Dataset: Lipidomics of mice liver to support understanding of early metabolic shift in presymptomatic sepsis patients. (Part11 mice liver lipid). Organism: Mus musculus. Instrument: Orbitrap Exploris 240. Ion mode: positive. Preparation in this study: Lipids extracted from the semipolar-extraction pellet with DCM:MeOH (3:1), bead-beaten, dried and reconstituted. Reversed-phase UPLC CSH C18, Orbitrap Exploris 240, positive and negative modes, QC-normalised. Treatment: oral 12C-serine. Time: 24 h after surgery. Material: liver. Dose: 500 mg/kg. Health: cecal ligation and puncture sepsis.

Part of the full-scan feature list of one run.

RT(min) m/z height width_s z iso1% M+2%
9.71 632.524 5.0e5 8 - - -
9.71 1234.870 4.3e5 8 2 99 -
9.71 833.638 3.9e5 6 - - -
9.71 794.512 3.8e5 6 - - -
9.71 202.775 2.4e5 4 - - -
9.72 202.647 5.3e5 9 - - -
9.72 890.538 5.2e5 12 - - -
9.72 1236.838 4.7e5 7 - - -
9.72 821.548 3.8e5 8 - - -
9.72 651.531 3.5e5 5 - - -
9.73 824.555 9.9e5 13 - - -
9.73 820.585 7.1e5 9 - - -
9.73 770.606 6.5e5 12 - - -
9.73 1225.349 4.7e5 7 2 112 -
9.73 918.559 3.7e5 6 - - -
9.73 1229.861 3.1e5 8 - - -
9.73 647.456 2.9e5 4 - - -
9.74 830.074 1.1e6 8 2 50 -
9.74 203.081 7.9e5 8 - - -
9.74 1260.878 6.2e5 9 - - -
9.74 851.560 6.2e5 12 - - -
9.74 836.515 6.1e5 14 - - -
9.74 863.566 4.6e5 7 - - -
9.75 900.571 1.1e6 13 1 61 -
9.75 994.559 6.2e5 13 - - -
9.75 883.687 5.4e5 10 - - -
9.75 526.432 3.1e5 19 - - -
9.76 424.777 1.1e6 11 2 41 -
9.76 825.557 4.9e5 12 - - -
9.76 1237.344 4.9e5 4 - - -
9.76 962.539 4.7e5 15 - - -
9.76 891.547 3.3e5 5 - - -
9.76 716.524 3.1e5 5 - - -
9.76 970.565 3.0e5 5 - - -
9.76 227.451 2.8e5 4 - - -
9.76 916.547 2.4e5 5 - - -
9.77 898.490 5.2e5 7 - - -
9.77 1260.368 2.4e5 4 - - -
9.78 718.531 3.0e5 6 - - -
9.78 484.385 2.5e5 6 - - -
9.80 874.571 3.9e5 6 1 40 -
9.80 877.508 2.3e5 6 - - -
9.80 489.757 1.6e5 5 - - -
9.80 496.421 1.6e5 13 - - -
9.81 858.599 1.3e6 7 1 49 17
9.81 743.545 2.2e5 3 - - -
9.81 885.524 1.7e5 4 - - -
9.81 679.472 1.6e5 7 - - -
9.82 614.484 1.5e5 12 - - -
9.82 212.143 1.2e5 13 - - -
9.83 894.184 3.7e5 7 1 69 61
9.83 236.168 2.0e5 10 - - -
9.83 835.222 1.9e5 3 - - -
9.83 663.495 1.7e5 7 - - -
9.83 637.480 1.6e5 3 - - -
9.83 658.541 1.4e5 7 - - -
9.83 543.340 1.3e5 7 - - -
9.83 372.244 1.2e5 4 - - -
9.85 646.472 1.4e5 4 - - -
9.86 610.541 7.6e5 9 1 35 11
9.86 228.105 1.9e5 15 - - -
9.87 239.149 1.3e5 13 - - -
9.88 624.557 3.3e5 10 1 34 -
9.90 288.922 2.4e5 12 - - -
9.91 214.918 2.7e5 15 - - -
9.91 232.928 1.3e5 11 - - -
9.91 452.395 1.2e5 13 - - -
9.92 282.905 2.9e5 12 - - -
9.92 350.893 2.2e5 11 - - -
9.92 220.935 1.2e5 11 - - -
9.96 750.546 1.7e5 9 - - -
9.97 723.532 2.7e5 5 - - -
9.97 662.548 1.3e5 7 - - -
9.97 556.442 1.2e5 11 - - -
9.98 274.274 1.9e5 15 - - -
9.99 709.514 7.4e5 7 - - -
9.99 796.622 2.6e5 7 - - -
9.99 751.549 1.6e5 3 - - -
10.01 862.634 3.5e5 12 - - -
10.01 701.409 3.0e5 5 - - -
10.02 738.550 3.2e5 10 - - -
10.02 856.583 2.0e5 3 - - -
10.04 848.615 7.7e5 8 1 48 -
10.04 478.258 1.9e5 4 - - -
10.05 1226.379 7.7e5 11 - - -
10.05 906.547 6.4e5 14 - - -
10.05 848.557 5.6e5 5 - - -
10.06 794.606 5.4e5 7 - - -
10.06 1263.347 4.3e5 3 - - -
10.07 866.543 1.0e6 14 - - -
10.07 810.084 7.4e5 12 - - -
10.07 733.621 5.3e5 9 - - -
10.08 873.560 8.8e5 11 2 71 -
10.08 818.608 6.3e5 9 - - -
10.08 835.555 4.2e5 8 - - -
10.08 834.552 3.6e5 5 - - -
10.09 942.560 1.2e6 15 1 64 44
10.09 971.560 7.8e5 11 - - -
10.09 1262.851 7.0e5 7 - - -
10.09 905.045 5.9e5 9 - - -
10.09 748.587 5.2e5 9 - - -
10.09 227.448 5.0e5 11 - - -
10.11 1232.363 1.2e6 5 2 128 -
10.11 868.545 8.1e5 10 - - -
10.11 821.583 6.5e5 11 - - -
10.11 939.541 6.2e5 15 - - -
10.11 854.578 5.3e5 8 - - -
10.11 830.642 3.4e5 13 - - -
10.12 1239.869 9.5e5 7 2 103 -
10.12 1203.384 8.1e5 11 - - -
10.12 859.692 7.8e5 12 1 79 -
10.12 1200.879 5.3e5 7 - - -
10.12 907.556 5.2e5 15 - - -
10.12 789.559 4.8e5 8 - - -
10.13 1248.369 8.2e5 7 2 104 -
10.13 874.572 8.1e5 8 - - -
10.13 1258.857 6.6e5 9 - - -
10.13 892.545 6.6e5 13 - - -
10.13 1266.354 6.6e5 7 2 108 -
10.13 817.072 5.2e5 5 - - -
10.13 832.082 4.5e5 8 - - -
10.14 1241.354 7.4e5 9 - - -
10.14 855.574 6.7e5 9 - - -
10.14 835.058 5.7e5 5 - - -
10.14 819.607 5.0e5 10 - - -
10.15 1263.354 6.4e5 5 1 83 -
10.15 860.522 4.6e5 5 - - -
10.16 1192.389 5.2e5 3 - - -
10.17 938.539 1.1e6 16 - - -
10.17 893.560 8.2e5 15 - - -
10.17 842.083 5.2e5 5 - - -
10.17 845.653 4.8e5 16 - - -
10.17 477.756 4.2e5 15 - - -
10.18 748.587 2.7e5 5 - - -
10.19 1399.073 1.3e6 7 1 108 -
10.19 1020.537 4.1e5 5 - - -
10.19 740.519 4.0e5 9 - - -
10.19 850.572 3.7e5 5 1 39 -
10.20 844.652 6.7e5 15 - - -
10.20 228.105 2.2e5 179 - - -
10.20 283.175 2.2e5 9 - - -
10.20 311.258 1.9e5 9 - - -
10.21 1006.526 2.8e5 9 - - -
10.21 570.457 2.3e5 14 - - -
10.23 807.573 2.6e5 4 - - -
10.24 686.572 9.9e5 7 1 56 -
10.24 274.274 2.6e5 66 - - -
10.24 499.314 1.6e5 9 - - -
10.24 675.452 1.6e5 6 1 59 -
10.24 1253.987 1.5e5 4 1 92 -
10.25 1203.972 9.2e5 9 1 81 35
10.25 591.499 5.4e5 8 - - -
10.25 573.488 5.2e5 8 1 36 -
10.25 700.587 3.7e5 8 1 53 -
10.25 337.274 3.5e5 6 - - -
10.25 622.541 2.0e5 4 - - -
10.26 664.586 2.9e5 12 1 66 -
10.26 222.113 2.2e5 24 - - -
10.26 220.935 1.4e5 11 - - -
10.27 635.537 1.8e5 11 - - -
10.28 214.918 2.5e5 10 - - -
10.28 649.552 1.7e5 7 - - -
10.28 556.441 1.4e5 12 - - -
10.29 288.922 2.6e5 10 - - -
10.29 350.893 2.1e5 9 - - -
10.30 282.905 3.0e5 14 - - -
10.33 368.425 1.1e5 13 - - -
10.35 245.100 1.6e5 10 - - -
10.35 638.485 1.2e5 5 - - -
10.36 775.254 2.3e5 7 1 73 -
10.36 637.480 1.4e5 6 - - -
10.37 632.525 1.4e5 5 - - -
10.37 978.760 1.2e5 3 - - -
10.38 508.582 2.5e5 7 - - -
10.39 689.513 1.1e6 10 1 42 -
10.39 713.590 3.5e5 12 - - -
10.39 774.251 3.0e5 8 - - -
10.39 870.601 1.9e5 3 - - -
10.39 920.485 1.7e5 3 - - -
10.39 844.473 1.3e5 5 - - -
10.39 543.339 1.3e5 3 - - -
10.40 812.519 1.2e6 17 - - -
10.40 874.486 9.9e5 17 - - -
10.40 862.251 2.2e5 4 - - -
10.40 354.285 1.5e5 7 - - -
10.40 710.395 1.3e5 8 - - -
10.40 602.448 1.2e5 6 - - -
10.40 284.331 1.2e5 3 - - -
10.41 718.575 1.2e6 10 1 48 -
10.41 705.486 7.8e5 11 - - -
10.41 236.168 3.7e5 20 - - -
10.41 837.216 3.7e5 9 - - -
10.41 842.475 3.2e5 16 - - -
10.41 833.585 2.3e5 5 - - -
10.41 440.358 2.1e5 16 - - -
10.42 712.586 6.1e5 10 - - -
10.42 936.461 4.3e5 16 - - -
10.42 734.570 3.2e5 12 - - -
10.42 867.470 3.2e5 5 - - -
10.42 824.473 3.0e5 13 - - -
10.42 906.506 2.2e5 5 - - -
10.42 904.470 2.1e5 8 - - -
10.42 1180.828 2.0e5 5 - - -
10.42 1004.445 1.7e5 7 - - -
10.43 834.220 9.9e5 9 - - -
10.43 835.220 8.8e5 8 - - -
10.43 1193.784 4.7e5 10 - - -
10.43 858.513 2.0e5 6 - - -
10.43 862.634 1.4e5 6 - - -
10.44 745.621 1.2e6 8 1 53 20
10.44 827.629 3.6e5 8 1 67 -
10.44 832.580 3.3e5 13 - - -
10.44 814.525 2.5e5 10 - - -
10.44 854.515 2.3e5 12 - - -
10.44 371.102 1.9e5 16 - - -
10.46 203.086 9.8e5 10 - - -
10.46 759.575 7.9e5 12 - - -
10.46 836.530 3.6e5 14 - - -
10.46 776.605 3.1e5 9 - - -
10.46 1173.310 2.3e5 6 - - -
10.46 797.054 2.3e5 11 - - -
10.46 452.395 2.1e5 19 - - -
10.46 726.604 2.0e5 8 - - -
10.46 592.503 1.9e5 9 - - -
10.47 782.566 9.1e5 12 1 59 -
10.47 771.632 8.7e5 8 - - -
10.47 836.219 7.1e5 10 - - -
10.47 1054.352 4.2e5 8 1 106 -
10.47 523.450 4.1e5 8 - - -
10.47 331.248 3.8e5 12 - - -
10.47 766.538 2.6e5 14 - - -
10.48 627.533 9.4e5 9 1 61 -
10.48 1182.792 8.8e5 9 2 99 -
10.48 1171.300 7.7e5 9 2 161 -
10.48 1056.351 4.8e5 9 1 71 -
10.48 829.498 3.1e5 14 - - -
10.48 748.543 3.0e5 12 - - -
10.48 779.595 2.7e5 7 - - -
10.49 748.586 8.9e5 10 - - -
10.49 711.520 8.2e5 10 - - -
10.49 784.585 4.3e5 13 1 57 -
10.49 1028.321 3.4e5 7 1 90 -
10.49 1201.771 3.3e5 7 2 93 -
10.49 338.342 1.4e5 10 - - -
10.50 775.605 1.2e6 10 - - -
10.50 1431.000 7.2e5 7 1 123 68
10.50 813.522 6.6e5 16 - - -
10.50 1172.804 4.6e5 8 - - -
10.50 1194.286 4.4e5 9 - - -
10.50 772.640 3.7e5 10 - - -
10.50 1164.311 3.3e5 5 - - -
10.50 572.437 2.7e5 10 - - -
10.50 880.505 2.4e5 15 - - -
10.50 227.452 2.3e5 7 - - -
10.50 807.007 2.0e5 5 - - -
10.51 875.493 6.2e5 14 - - -
10.51 1182.292 5.6e5 9 - - -
10.51 203.081 4.7e5 10 - - -
10.51 778.587 3.9e5 10 - - -
10.51 403.754 3.0e5 10 - - -
10.51 937.462 2.6e5 6 - - -
10.51 432.280 2.4e5 3 - - -
10.51 825.558 2.2e5 7 - - -
10.51 267.211 1.9e5 7 - - -
10.51 884.525 1.9e5 6 - - -
10.52 749.590 4.1e5 9 - - -
10.52 1026.317 4.0e5 10 1 79 -
10.52 1275.928 3.0e5 9 - - -
10.52 524.454 2.1e5 6 - - -
10.53 796.622 8.2e5 10 1 49 -
10.53 766.582 6.0e5 10 - - -
10.53 721.506 4.8e5 9 - - -
10.53 1193.280 3.3e5 11 - - -
10.53 239.149 2.5e5 12 - - -
10.53 514.394 2.4e5 7 - - -
10.53 716.437 1.9e5 9 - - -
10.53 553.407 1.8e5 5 - - -
10.53 904.470 1.5e5 7 - - -
10.54 736.456 5.2e5 9 - - -
10.54 828.492 2.9e5 5 - - -
10.54 396.332 2.3e5 6 - - -
10.54 368.425 1.8e5 11 - - -
10.54 533.279 1.3e5 7 - - -
10.55 694.497 1.2e6 10 1 56 -
10.55 820.622 5.0e5 10 1 39 -
10.55 1370.957 5.0e5 9 1 103 59
10.55 942.477 3.1e5 18 - - -
10.55 851.522 1.7e5 5 - - -
10.56 848.509 4.2e5 12 1 62 -
10.56 387.214 2.6e5 5 - - -
10.56 354.285 1.8e5 49 - - -
10.56 499.315 1.5e5 3 - - -
10.56 891.471 1.3e5 4 - - -
10.56 535.335 1.3e5 4 - - -
10.58 371.241 7.8e5 22 1 26 -
10.58 679.472 4.5e5 7 - - -
10.58 832.515 1.7e5 8 - - -
10.58 716.526 1.6e5 4 - - -
10.58 866.462 1.4e5 5 - - -
10.59 910.485 1.5e5 5 - - -
10.59 932.454 1.3e5 4 - - -
10.59 521.327 1.2e5 5 - - -
10.59 394.317 1.2e5 5 - - -
10.59 710.395 1.2e5 6 - - -
10.60 817.554 2.0e5 9 - - -
10.60 610.626 1.7e5 10 - - -
10.60 811.102 1.1e5 6 - - -
10.61 540.453 5.5e5 11 1 50 -
10.61 814.526 1.6e5 3 - - -
10.62 562.518 2.5e5 13 1 44 -
10.62 537.535 1.5e5 13 - - -
10.63 816.550 3.5e5 12 - - -
10.63 900.504 1.2e5 7 - - -
10.66 540.535 7.1e5 12 1 39 7
10.66 772.586 1.9e5 14 1 56 -
10.69 613.625 1.1e5 11 1 57 -
10.69 539.447 1.1e5 12 - - -
10.73 214.918 2.6e5 22 - - -
10.73 791.615 1.3e5 19 - - -
10.81 824.615 5.4e5 23 1 62 -
10.82 862.631 2.5e5 14 1 62 64
10.82 710.395 1.3e5 17 - - -
10.84 822.637 3.4e5 12 - - -
10.85 690.603 1.3e6 11 1 56 13
10.85 660.556 5.0e5 7 - - -
10.86 1229.987 3.2e5 7 1 80 38
10.86 918.473 2.3e5 13 1 53 -
10.86 769.456 1.6e5 5 - - -
10.86 704.516 1.3e5 15 - - -
10.86 980.446 1.3e5 13 - - -
10.87 613.481 1.2e6 9 1 45 13
10.87 608.525 1.2e6 9 1 44 10
10.87 617.514 1.1e6 9 1 49 -
10.87 658.474 9.1e5 9 1 26 -
10.87 629.454 7.1e5 11 1 38 15
10.87 661.553 6.6e5 9 - - -
10.87 337.273 3.8e5 9 - - -
10.87 599.502 3.6e5 9 - - -
10.87 851.491 3.1e5 13 - - -
10.87 706.579 2.8e5 9 1 45 -
10.87 678.549 1.8e5 9 1 52 -
10.87 476.306 1.4e5 45 - - -
10.87 453.344 1.3e5 18 - - -
10.87 732.548 1.2e5 11 - - -
10.87 778.914 1.1e5 5 - - -
10.88 828.506 6.9e5 12 1 42 -
10.88 648.555 4.7e5 9 1 44 -
10.88 675.567 4.3e5 13 - - -
10.88 683.503 3.7e5 7 - - -
10.88 701.465 3.1e5 9 1 48 -
10.88 1490.107 2.8e5 7 - - -
10.88 823.641 2.3e5 11 - - -
10.88 650.572 2.1e5 10 - - -
10.88 338.342 1.5e5 14 - - -
10.88 553.408 1.3e5 12 - - -
10.88 797.655 1.2e5 11 1 70 -
10.88 1020.700 1.1e5 8 - - -
10.89 371.240 7.5e5 11 1 19 -
10.89 817.644 4.7e5 10 1 48 -
10.89 203.086 2.5e5 12 - - -
10.89 699.478 2.4e5 7 1 33 -
10.89 912.457 2.3e5 13 1 48 -
10.89 763.527 1.9e5 7 2 93 -
10.89 371.101 1.5e5 156 - - -
10.89 656.401 1.4e5 12 - - -
10.89 819.480 1.3e5 10 - - -
10.89 814.524 1.3e5 13 - - -
10.89 333.300 1.1e5 11 - - -
10.90 835.601 8.1e5 10 - - -
10.90 850.488 6.5e5 11 - - -
10.90 782.504 5.4e5 11 1 44 16
10.90 639.566 2.1e5 9 - - -
10.90 603.536 1.9e5 6 1 41 -
10.90 600.507 1.8e5 9 - - -
10.90 225.132 1.5e5 146 - - -
10.90 880.469 1.4e5 10 - - -
10.90 886.483 1.4e5 11 - - -
10.90 543.340 1.3e5 7 2 62 -
10.90 779.245 1.3e5 6 - - -
10.90 394.316 1.2e5 11 - - -
10.90 867.476 1.2e5 12 - - -
10.90 805.493 1.1e5 19 - - -
10.91 202.078 1.2e6 11 1 13 -
10.91 788.518 6.8e5 12 1 50 -
10.91 1488.100 6.1e5 7 1 80 -
10.91 794.607 4.1e5 9 1 53 -
10.91 850.571 2.9e5 9 - - -
10.91 245.100 1.8e5 30 - - -
10.91 858.598 1.6e5 8 1 49 -
10.91 840.459 1.6e5 13 - - -
10.91 1491.109 1.4e5 6 - - -
10.91 521.829 1.3e5 4 - - -
10.92 818.478 1.6e5 11 - - -
10.92 619.520 1.3e5 9 - - -
10.92 852.496 1.2e5 7 - - -
10.93 236.168 2.8e5 13 - - -
10.93 804.491 2.5e5 20 - - -
10.93 751.556 1.2e5 3 - - -
10.95 752.559 1.1e6 12 - - -
10.95 856.507 1.3e5 14 - - -
